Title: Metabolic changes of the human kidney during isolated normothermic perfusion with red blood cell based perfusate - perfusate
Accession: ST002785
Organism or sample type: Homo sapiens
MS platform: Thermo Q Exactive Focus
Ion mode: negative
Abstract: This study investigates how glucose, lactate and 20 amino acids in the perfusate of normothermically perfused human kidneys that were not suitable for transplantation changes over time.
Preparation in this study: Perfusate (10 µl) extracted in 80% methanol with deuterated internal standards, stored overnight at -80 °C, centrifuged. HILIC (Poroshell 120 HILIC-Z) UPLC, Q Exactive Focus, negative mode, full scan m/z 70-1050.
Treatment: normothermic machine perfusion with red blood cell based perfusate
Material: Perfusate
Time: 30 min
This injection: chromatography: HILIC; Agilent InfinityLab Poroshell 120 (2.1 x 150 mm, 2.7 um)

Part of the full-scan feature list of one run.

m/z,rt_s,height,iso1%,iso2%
231.160,125,3.7e4,-,-
209.129,125,3.5e4,-,-
270.088,125,3.3e4,-,-
71.013,125,3.2e4,-,-
169.834,125,1.2e5,-,-
171.831,125,6.0e4,-,-
127.076,125,5.2e4,-,-
183.102,125,5.1e4,-,-
577.483,125,4.2e4,-,-
156.005,125,4.1e4,-,-
261.822,125,3.7e4,-,-
365.209,125,3.1e4,-,-
138.890,126,8.8e4,-,-
159.048,126,8.6e4,-,-
83.033,126,6.9e4,-,-
258.836,126,3.2e4,-,-
335.022,126,1.2e5,-,-
127.001,126,6.9e4,-,-
136.878,126,5.9e4,-,-
246.117,126,5.7e4,-,-
125.900,126,4.4e4,-,-
131.061,126,4.4e4,-,-
173.118,126,8.2e4,-,-
596.496,126,5.5e4,-,-
233.799,126,4.5e4,-,-
140.872,127,4.3e4,-,-
165.092,127,3.4e4,-,-
139.016,127,3.1e4,-,-
268.801,127,5.5e4,-,-
159.156,127,8.5e4,-,-
232.801,127,4.3e4,-,-
74.033,127,3.7e4,-,-
244.138,128,3.7e4,-,-
141.128,128,4.4e4,-,-
192.911,129,1.0e5,-,-
196.903,129,8.7e4,-,-
593.478,129,7.4e4,43,-
146.025,129,7.4e4,-,-
230.801,129,7.1e4,-,-
139.076,129,6.7e4,-,-
101.061,129,2.8e5,-,-
548.182,129,1.1e5,31,-
201.113,129,1.1e5,-,-
234.802,129,6.3e4,-,-
259.028,129,5.9e4,-,-
125.900,129,4.9e4,-,-
212.839,129,3.9e4,-,-
226.966,129,3.4e4,-,-
167.837,129,6.6e4,-,-
236.799,129,6.1e4,-,-
231.802,129,6.0e4,-,-
197.038,129,3.9e4,-,-
195.906,130,3.0e5,-,-
181.087,130,1.0e5,-,-
579.151,130,6.4e4,31,-
257.051,130,5.4e4,-,-
228.803,130,4.9e4,-,-
337.019,130,3.6e4,-,-
398.971,131,6.9e4,-,-
228.963,131,3.5e4,-,-
236.805,131,3.1e4,-,-
315.893,133,3.1e4,-,-
159.050,134,8.7e4,-,-
116.071,134,3.2e4,-,-
138.056,135,5.4e4,-,-
223.111,135,6.1e4,-,-
136.863,136,1.6e5,-,-
116.080,136,1.2e5,-,-
316.889,136,1.0e5,-,-
365.209,136,3.2e4,-,-
125.900,136,3.1e4,-,-
162.933,136,3.1e4,-,-
232.801,136,3.4e4,-,-
183.934,137,3.6e4,-,-
158.090,138,8.3e4,-,-
229.020,138,6.0e4,-,-
125.900,138,3.3e4,-,-
159.157,139,8.2e4,-,-
204.976,140,6.8e4,-,-
206.973,140,3.3e4,-,-
301.041,141,2.6e5,-,-
159.157,141,6.3e4,-,-
207.089,141,6.4e4,-,-
256.059,142,1.3e5,-,-
301.050,142,6.7e4,-,-
315.041,142,3.6e4,-,-
196.854,144,3.2e4,-,-
325.054,145,5.6e4,-,-
181.857,147,4.0e4,-,-
204.942,147,3.2e4,-,-
159.049,148,6.9e4,-,-
159.050,150,5.8e4,-,-
184.858,150,3.8e4,-,-
172.007,151,3.7e4,-,-
149.060,152,4.1e4,-,-
187.003,155,1.5e5,-,-
176.859,155,1.0e5,-,-
182.861,155,9.2e4,-,-
179.860,155,8.4e4,-,-
110.899,155,5.4e4,-,-
189.000,155,5.1e4,-,-
174.861,156,1.3e5,-,-
108.902,159,8.0e4,-,-
278.153,159,4.1e4,-,-
159.157,162,7.6e4,-,-
249.063,162,3.7e4,-,-
159.049,162,8.2e4,-,-
196.082,164,8.7e4,-,-
159.155,165,7.6e4,-,-
153.055,165,8.0e4,-,-
180.856,166,4.6e4,-,-
113.061,166,8.9e4,-,-
145.087,166,4.3e4,-,-
319.139,168,1.4e5,17,-
157.062,168,7.4e4,-,-
317.124,168,4.7e4,-,-
147.045,168,4.4e4,-,-
180.859,169,2.3e5,-,-
159.050,169,5.1e4,-,-
524.101,169,3.9e4,-,-
355.116,169,4.0e4,-,-
172.007,170,3.7e4,-,-
518.151,170,4.4e4,-,-
517.159,171,2.8e5,-,-
490.176,171,5.4e4,-,-
172.007,171,3.1e4,-,-
127.017,172,3.3e4,-,-
151.061,173,1.7e5,-,-
193.038,173,8.8e4,-,-
216.961,174,6.8e4,-,-
472.166,174,5.5e4,-,-
111.000,175,3.1e4,-,-
124.991,176,1.6e5,-,-
306.057,177,3.7e4,-,-
243.062,177,1.3e5,-,-
230.990,177,1.3e5,-,-
232.987,177,5.4e4,-,-
222.080,178,7.1e4,-,-
233.039,178,2.6e5,-,-
229.994,180,3.4e4,-,-
280.042,181,1.3e5,-,-
239.020,181,3.9e4,-,-
186.077,181,6.1e4,-,-
555.132,182,9.8e4,-,-
282.039,183,4.5e4,-,-
330.091,184,2.0e5,17,-
174.059,184,9.5e4,-,-
198.934,184,8.1e4,-,-
259.936,185,6.0e4,-,-
234.042,185,3.7e4,-,-
518.161,185,3.6e4,-,-
152.023,185,6.8e4,-,-
152.029,186,2.3e5,-,-
189.000,186,4.5e4,-,-
182.856,186,7.8e4,-,-
198.113,188,3.3e4,-,-
329.922,189,1.1e5,-,-
141.011,189,3.9e4,-,-
179.856,189,4.1e4,-,-
135.074,190,5.8e4,-,-
280.937,190,6.6e4,-,-
134.989,191,6.8e4,-,-
323.057,191,1.3e5,-,-
315.108,191,5.7e4,-,-
226.004,191,4.4e4,-,-
497.659,192,3.2e4,-,-
257.939,192,1.6e5,-,-
198.027,192,5.2e4,-,-
694.665,192,3.5e4,-,-
236.096,193,3.4e4,-,-
332.915,193,1.8e5,-,-
177.860,193,1.5e5,-,-
281.008,193,6.5e4,-,-
411.982,193,3.6e4,-,-
197.060,193,3.1e4,-,-
838.666,194,3.9e4,-,-
136.028,194,2.9e5,-,-
174.008,194,1.2e5,-,-
213.017,194,3.6e4,-,-
192.990,195,3.5e4,-,-
178.859,195,1.5e5,-,-
143.071,195,8.6e4,-,-
382.485,195,3.1e4,-,-
277.014,196,1.7e5,-,-
279.011,196,1.7e5,-,-
94.990,196,1.3e5,-,-
253.019,196,8.1e4,-,-
299.985,196,6.4e4,-,-
209.934,196,5.9e4,-,-
324.944,196,4.7e4,-,-
498.990,196,4.2e4,-,-
458.995,196,3.2e4,-,-
210.931,196,2.2e5,-,-
172.007,196,6.8e4,-,-
319.240,196,4.2e4,-,-
134.990,196,6.9e4,-,-
165.055,196,4.1e4,-,-
96.922,197,1.5e5,-,-
169.007,197,8.1e4,-,-
172.004,197,7.7e4,-,-
